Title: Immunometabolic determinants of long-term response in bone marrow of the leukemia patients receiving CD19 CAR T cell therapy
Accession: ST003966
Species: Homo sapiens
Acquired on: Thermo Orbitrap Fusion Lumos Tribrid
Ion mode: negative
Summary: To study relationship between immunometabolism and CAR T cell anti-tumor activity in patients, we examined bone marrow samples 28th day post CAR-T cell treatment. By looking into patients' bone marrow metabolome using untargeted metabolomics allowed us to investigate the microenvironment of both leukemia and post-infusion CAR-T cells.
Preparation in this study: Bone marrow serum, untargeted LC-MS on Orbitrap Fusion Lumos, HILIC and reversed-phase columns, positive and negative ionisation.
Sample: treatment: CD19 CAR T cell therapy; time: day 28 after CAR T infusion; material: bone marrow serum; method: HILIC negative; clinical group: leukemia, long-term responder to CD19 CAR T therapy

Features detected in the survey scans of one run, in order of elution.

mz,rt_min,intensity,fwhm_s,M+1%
180.827,2.55,1.4e5,7,-
184.823,2.55,1.3e5,8,-
178.853,2.55,8.9e4,5,-
275.016,2.55,6.7e4,7,-
256.967,2.56,1.1e6,13,-
306.994,2.56,3.6e5,10,11
160.843,2.56,1.5e5,6,-
216.854,2.56,9.0e4,8,-
226.761,2.56,8.4e4,17,-
162.841,2.56,7.8e4,6,-
161.914,2.56,7.0e4,11,-
222.765,2.57,3.6e5,23,-
167.852,2.57,2.5e5,25,-
220.767,2.57,1.5e5,23,-
319.005,2.57,7.8e4,10,-
212.911,2.57,7.6e4,11,-
271.978,2.58,3.3e5,14,-
243.766,2.58,1.5e5,11,-
245.764,2.58,8.3e4,11,-
241.768,2.58,6.7e4,10,-
257.970,2.59,9.3e4,13,-
178.296,2.59,8.6e4,3,-
125.024,2.60,7.3e4,14,-
169.850,2.61,3.6e5,25,-
241.145,2.62,3.2e5,37,18
273.975,2.63,3.2e5,13,-
137.036,2.64,8.3e4,29,-
239.079,2.64,1.2e5,13,-
288.003,2.65,1.8e5,171,-
130.051,2.67,7.3e4,36,-
137.095,2.70,2.0e5,31,-
155.062,2.70,7.1e4,70,-
213.017,2.71,6.7e5,25,7
263.950,2.71,7.3e4,25,-
290.969,2.71,6.8e4,11,-
178.815,2.72,7.2e4,10,-
164.043,2.74,2.0e5,33,-
87.011,2.74,7.2e4,8,-
145.051,2.75,9.3e4,6,-
177.040,2.76,1.0e6,38,-
309.119,2.76,1.9e5,23,-
195.087,2.76,8.2e4,13,-
171.056,2.77,4.0e5,65,-
145.041,2.77,7.2e4,37,-
199.034,2.78,5.7e5,13,-
135.066,2.78,9.9e4,14,-
195.139,2.78,8.2e4,60,-
118.030,2.78,7.2e4,38,-
149.045,2.80,8.3e5,38,6
132.038,2.80,1.2e5,33,-
257.984,2.80,9.8e4,55,-
385.260,2.80,9.1e4,17,-
85.029,2.81,8.0e5,57,-
201.113,2.81,4.2e5,17,11
180.030,2.81,2.1e5,30,-
200.037,2.81,7.5e4,11,-
119.035,2.82,3.9e5,122,-
267.072,2.83,1.5e5,27,-
140.010,2.84,9.5e4,14,-
346.000,2.84,6.5e4,33,-
201.957,2.85,5.6e5,170,-
99.045,2.85,5.5e5,16,-
87.045,2.85,4.6e5,52,-
223.028,2.86,2.6e5,100,-
285.979,2.86,8.7e4,28,-
143.035,2.86,7.1e4,21,-
113.027,2.86,6.9e4,33,-
245.139,2.87,7.1e4,53,-
113.028,2.87,6.9e4,37,-
342.265,2.87,6.8e4,14,-
461.312,2.88,7.5e4,18,-
71.014,2.89,3.4e5,48,-
292.192,2.89,1.3e5,48,-
152.043,2.89,8.2e4,48,-
178.044,2.90,8.5e4,28,-
288.019,2.91,7.5e4,94,-
249.186,2.92,7.2e4,51,-
107.050,2.95,8.9e4,25,-
160.937,3.00,1.4e5,4,-
352.213,3.03,2.2e5,69,-
87.011,3.03,6.8e4,16,-
119.050,3.04,7.6e4,28,-
300.031,3.07,8.0e4,32,-
147.023,3.08,8.0e4,26,-
132.075,3.09,2.0e5,32,-
131.076,3.09,6.7e4,33,-
147.045,3.11,1.1e5,19,-
306.044,3.12,9.2e4,31,-
85.066,3.14,9.0e4,25,-
294.083,3.16,1.0e5,25,-
147.947,3.17,1.6e5,73,-
149.945,3.17,8.3e4,76,-
742.541,3.20,6.8e4,16,-
145.051,3.21,1.1e5,33,-
103.957,3.27,7.6e4,79,-
226.145,3.27,7.4e4,71,-
359.110,3.31,8.0e4,13,-
269.984,3.32,2.6e5,28,-
415.115,3.32,1.7e5,25,-
101.027,3.32,1.4e5,20,-
279.072,3.33,1.9e5,35,-
790.562,3.34,1.7e5,13,47
121.992,3.35,1.2e5,83,-
138.056,3.36,1.5e5,21,-
183.028,3.37,7.8e4,12,-
766.540,3.38,7.9e4,13,-
255.114,3.39,8.7e4,20,-
102.010,3.41,1.7e5,18,-
281.089,3.42,1.3e5,13,-
228.028,3.42,1.1e5,23,-
93.009,3.42,1.0e5,25,-
320.074,3.43,9.6e4,10,-
317.099,3.43,7.8e4,15,-
179.038,3.43,2.4e5,89,-
293.055,3.43,1.6e5,10,-
101.027,3.44,1.1e5,6,-
375.141,3.45,7.0e4,11,-
185.022,3.47,8.5e4,14,-
178.994,3.48,1.2e5,158,-
178.297,3.48,8.3e4,12,-
99.009,3.50,3.2e5,21,-
89.027,3.50,1.2e5,85,-
138.988,3.51,6.8e4,34,-
407.281,3.52,6.8e5,19,26
255.048,3.52,7.5e4,42,-
738.509,3.52,6.8e4,16,-
759.567,3.56,8.3e4,27,-
204.942,3.56,7.7e4,28,-
341.110,3.56,7.0e4,12,-
160.936,3.57,1.2e6,33,-
247.073,3.57,1.5e5,24,-
263.940,3.57,1.4e5,44,-
474.965,3.57,1.1e5,164,-
132.868,3.57,8.4e4,36,-
285.888,3.58,7.1e4,34,-
124.040,3.59,1.4e5,27,-
225.113,3.59,8.4e4,45,-
166.994,3.59,8.3e4,161,-
163.061,3.59,7.3e4,20,-
365.268,3.59,7.1e4,38,-
142.925,3.61,6.6e4,36,-
246.577,3.64,4.9e5,23,-
134.047,3.64,3.4e5,15,-
761.582,3.64,8.7e4,44,-
238.913,3.65,1.2e5,29,-
263.950,3.66,1.4e5,36,-
161.936,3.67,1.5e5,34,-
125.900,3.67,7.2e4,46,-
213.017,3.68,5.5e5,45,9
290.969,3.68,1.1e5,36,-
714.509,3.68,6.9e4,11,-
216.854,3.69,7.9e4,38,-
153.982,3.72,2.1e5,28,-
118.062,3.72,6.7e4,7,-
233.054,3.74,2.9e5,23,-
200.129,3.74,7.2e4,18,-
123.087,3.75,1.5e5,33,-
189.113,3.75,7.8e4,23,-
151.055,3.76,3.3e5,16,-
152.048,3.76,9.9e4,16,-
325.092,3.76,7.7e4,10,-
107.061,3.77,8.0e5,23,-
191.020,3.78,1.8e5,85,-
646.385,3.78,8.5e4,13,-
291.096,3.80,2.2e5,14,-
267.109,3.80,9.7e4,35,-
320.011,3.81,2.2e5,26,-
329.099,3.81,1.9e5,27,-
116.932,3.82,2.5e5,76,-
261.049,3.83,1.3e5,14,-
209.067,3.83,9.7e4,15,-
222.114,3.84,1.0e5,21,-
212.002,3.84,6.6e4,35,-
393.265,3.85,9.7e4,19,-
161.063,3.85,8.2e4,37,-
143.052,3.86,1.0e5,31,-
177.128,3.87,7.1e4,67,-
257.101,3.88,2.6e5,20,-
202.033,3.88,1.8e5,15,-
165.031,3.88,8.7e4,47,-
356.171,3.90,6.9e4,43,-
295.103,3.91,7.4e5,33,-
199.059,3.91,4.1e5,32,-
286.015,3.93,6.5e5,30,-
71.050,3.93,3.1e5,22,-
300.031,3.93,2.8e5,15,-
640.421,3.93,9.5e4,19,-
173.082,3.93,6.8e4,55,-
283.999,3.94,1.1e5,39,-
310.115,3.94,8.1e4,54,-
151.026,3.95,3.3e5,10,-
612.389,3.95,2.2e5,26,37
296.107,3.95,9.9e4,32,-
117.061,3.96,4.4e5,29,-
199.978,3.96,1.6e5,29,-
395.121,3.96,1.0e5,12,-
287.017,3.96,8.4e4,25,-
215.002,3.97,1.3e5,48,-
117.058,4.01,8.7e5,27,-
255.091,4.01,6.8e4,24,-
227.054,4.02,4.7e5,22,-
347.073,4.03,2.5e5,11,-
243.104,4.03,2.1e5,3,-
239.060,4.04,3.0e5,112,-
211.977,4.04,1.3e5,25,-
383.107,4.04,9.8e4,13,-
339.051,4.04,7.1e4,15,-
134.895,4.05,4.9e5,47,-
179.035,4.05,1.6e5,36,-
135.895,4.05,7.1e4,35,-
112.055,4.06,4.6e5,22,-
112.049,4.06,2.1e5,12,-
159.103,4.06,6.9e4,19,-
366.154,4.07,2.4e5,21,-
178.298,4.07,9.4e4,8,-
325.066,4.08,4.6e5,18,-
194.906,4.08,3.5e5,2,-
369.111,4.08,1.9e5,5,-
243.081,4.10,1.4e5,17,-
364.064,4.10,1.0e5,17,-
359.110,4.11,1.6e5,18,-
288.004,4.11,8.4e4,5,-
341.196,4.11,8.1e4,93,-
358.059,4.12,1.7e5,19,-
363.141,4.12,1.4e5,10,-
181.072,4.13,5.1e5,17,-
569.255,4.13,7.5e4,15,-
200.056,4.14,5.7e5,18,-
373.125,4.14,7.1e4,16,-
178.296,4.15,1.3e5,14,-
88.004,4.15,1.1e5,90,-
84.009,4.15,7.7e4,23,-
121.051,4.16,4.1e5,18,-
152.035,4.16,3.2e5,18,-
307.061,4.16,3.0e5,18,-
328.079,4.16,2.0e5,17,-
136.892,4.16,1.9e5,45,-
317.063,4.16,8.8e4,18,-
110.025,4.17,8.5e5,18,7
353.060,4.17,5.4e5,16,16
412.022,4.17,3.8e5,16,23
360.998,4.17,3.7e5,17,21
487.132,4.17,2.5e5,14,-
537.246,4.17,2.4e5,17,-
122.025,4.17,1.4e5,22,-
199.007,4.17,8.3e4,54,-
597.232,4.17,7.6e4,21,-
111.020,4.18,8.0e5,18,-
82.030,4.18,2.2e5,18,-
140.035,4.19,2.3e5,18,-
112.058,4.19,9.7e4,12,-
137.036,4.20,1.0e5,59,-
253.094,4.20,7.5e4,14,-
244.060,4.21,2.5e5,6,-
160.937,4.21,1.6e5,11,-
342.988,4.21,1.5e5,17,-
495.118,4.21,1.4e5,17,-
79.957,4.22,3.0e5,109,-
367.045,4.22,2.1e5,19,-
291.989,4.22,1.5e5,129,-
448.137,4.22,1.2e5,11,-
555.239,4.22,1.1e5,15,-
153.031,4.22,8.3e4,20,-
122.980,4.22,8.0e4,65,-
326.069,4.22,7.4e4,13,-
379.101,4.22,5.0e5,9,-
538.249,4.22,7.6e4,12,-
349.089,4.22,7.1e4,16,-
305.099,4.23,2.5e5,18,-
243.054,4.23,1.5e5,16,-
313.120,4.23,1.2e5,64,-
113.049,4.25,2.4e5,21,-
114.056,4.25,7.9e4,27,-
223.047,4.25,3.6e5,18,-
380.104,4.25,7.0e4,8,-
140.986,4.26,2.0e5,107,-
291.033,4.26,1.6e5,83,-
87.015,4.26,1.0e5,7,-
155.046,4.26,7.9e4,23,-
333.094,4.27,1.1e6,16,16
245.029,4.27,6.5e5,18,-
246.081,4.27,2.2e5,17,-
308.074,4.27,1.7e5,12,-
127.051,4.27,1.1e5,27,-
283.052,4.27,1.0e5,15,-
226.927,4.27,9.6e4,36,-
194.906,4.28,2.4e5,3,-
144.967,4.30,1.1e5,36,-
213.113,4.30,6.9e4,68,-
298.156,4.31,2.9e5,95,-
149.028,4.31,2.7e5,26,-
281.055,4.31,2.5e5,18,-
284.089,4.31,2.4e5,21,-
217.034,4.31,1.4e5,19,-
203.973,4.31,6.9e4,150,-
234.957,4.34,1.7e5,16,-
280.067,4.34,1.2e5,47,-
303.991,4.34,1.2e5,16,-
92.025,4.35,8.7e5,19,-
136.028,4.36,3.5e5,18,-
630.366,4.36,1.2e5,17,-
293.052,4.37,6.8e4,15,-
135.034,4.38,5.5e5,17,7
135.036,4.38,5.0e5,18,8
314.065,4.38,7.8e4,26,-
171.008,4.38,7.7e4,18,-
142.944,4.40,1.1e5,36,-
229.952,4.40,7.0e4,29,-
232.059,4.42,2.0e5,35,-
251.129,4.42,1.4e5,25,-
355.027,4.42,9.7e4,18,-
658.396,4.42,9.2e4,18,-
257.078,4.43,2.4e5,23,-
196.048,4.45,1.1e5,15,-
131.035,4.47,2.1e5,45,-
205.070,4.47,1.8e5,26,-
240.036,4.47,1.5e5,38,-
160.936,4.48,3.9e5,44,-
290.969,4.48,1.0e5,39,-
146.966,4.48,7.7e4,25,-
128.035,4.48,7.4e4,36,-
421.167,4.49,6.6e4,35,-
263.950,4.52,1.2e5,44,-
232.029,4.52,1.1e5,24,-
238.913,4.52,6.5e4,27,-
112.989,4.53,3.3e5,30,-
212.981,4.53,1.5e5,31,-
265.056,4.54,1.2e6,43,-
161.914,4.54,6.8e4,31,-
88.014,4.54,6.8e4,8,-
257.947,4.55,8.9e4,49,-
356.171,4.55,8.3e4,42,-
122.979,4.55,8.0e4,34,-
89.013,4.56,3.5e5,36,-
307.005,4.56,1.2e5,26,-
171.986,4.57,1.9e5,44,-
178.296,4.57,1.6e5,2,-
186.934,4.59,9.8e4,18,-
209.045,4.60,1.9e5,23,-
380.208,4.60,1.1e5,24,-
253.974,4.60,1.1e5,32,-
198.010,4.61,1.5e5,35,-
225.044,4.61,1.1e5,34,-
580.326,4.61,8.6e4,30,-
266.060,4.62,1.2e5,37,-
609.361,4.63,2.9e5,28,-
607.346,4.63,2.1e5,29,-
216.854,4.63,6.7e4,28,-
403.174,4.64,1.0e5,43,-
102.020,4.65,1.3e5,65,-
87.013,4.68,2.0e5,12,-
631.346,4.70,1.3e5,23,-
606.342,4.71,6.7e5,28,-
124.971,4.71,1.6e5,103,-
566.347,4.71,9.9e4,24,-
103.957,4.71,8.9e4,57,-
608.358,4.73,8.5e5,28,-
611.377,4.73,4.8e5,29,-
169.012,4.73,4.4e5,51,-
632.357,4.73,1.3e5,23,-
264.072,4.73,1.3e5,28,-
253.093,4.73,7.2e4,20,-
630.342,4.74,3.2e5,28,-
256.969,4.74,1.7e5,37,-
165.077,4.76,1.8e5,18,-
125.900,4.77,8.4e4,58,-
248.960,4.79,6.8e4,26,-
558.331,4.80,1.6e5,46,-
83.025,4.80,9.9e4,46,-
178.296,4.81,1.9e5,3,-
585.353,4.81,1.8e5,40,38
612.262,4.81,1.2e5,50,-
147.947,4.83,2.0e5,51,-
201.113,4.83,1.1e5,28,-
154.037,4.83,1.1e5,50,-
206.155,4.83,1.0e5,168,-
284.083,4.83,7.9e4,37,-
97.041,4.84,8.3e4,33,-
556.318,4.84,8.1e4,38,-
156.991,4.84,7.6e4,33,-
293.195,4.84,6.8e4,18,-
211.134,4.84,6.5e4,37,-
177.023,4.85,3.6e5,32,13
179.038,4.85,3.2e5,40,-
464.315,4.85,1.2e5,26,-
159.056,4.86,1.1e5,14,-
142.020,4.86,9.7e4,31,-
269.082,4.86,7.8e4,19,-
265.075,4.87,2.6e5,51,-
219.077,4.88,1.3e5,54,-
112.990,4.88,1.1e5,49,-
197.032,4.88,6.6e4,17,-
129.019,4.89,4.3e5,113,-
111.031,4.89,1.1e5,52,-
267.091,4.89,6.7e4,23,-
161.046,4.90,1.3e5,108,-
173.082,4.90,8.2e4,25,-
603.351,4.91,3.9e5,23,-
112.988,4.91,3.4e5,60,-
198.114,4.91,9.4e4,31,-
